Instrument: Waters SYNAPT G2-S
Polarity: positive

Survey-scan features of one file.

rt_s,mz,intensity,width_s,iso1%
258,218.929,1.4e2,36,-
258,200.974,1.4e2,18,-
258,183.933,1.2e2,14,-
258,157.973,1.2e2,9,-
258,185.115,9.9e1,15,-
258,226.924,9.5e1,16,-
259,206.919,1.8e2,21,-
259,271.263,1.6e2,22,-
259,220.060,1.1e2,10,-
259,157.962,8.9e1,5,-
260,182.985,1.4e2,47,-
260,200.183,8.3e1,8,-
261,261.131,2.3e3,24,14
261,130.982,1.9e2,12,-
261,298.878,1.3e2,22,-
261,140.995,1.2e2,41,-
261,181.928,1.0e2,16,-
261,337.869,9.5e1,9,-
262,210.950,1.6e2,45,-
262,234.948,1.6e2,17,-
262,268.922,1.3e2,22,-
262,121.065,1.2e2,13,-
262,132.977,9.8e1,59,-
262,256.263,9.3e1,13,-
262,288.922,8.9e1,18,-
262,187.001,8.7e1,9,-
263,114.091,2.0e2,9,-
263,344.228,1.7e2,14,-
263,196.002,1.4e2,33,-
263,137.986,1.3e2,16,-
263,264.901,1.2e2,28,-
263,275.108,1.2e2,15,-
263,180.990,1.1e2,41,-
263,126.970,1.0e2,6,-
263,121.972,1.0e2,10,-
264,128.971,1.4e2,8,-
264,183.194,1.1e2,19,-
264,124.956,1.1e2,43,-
264,237.012,8.9e1,9,-
265,321.152,5.7e2,16,-
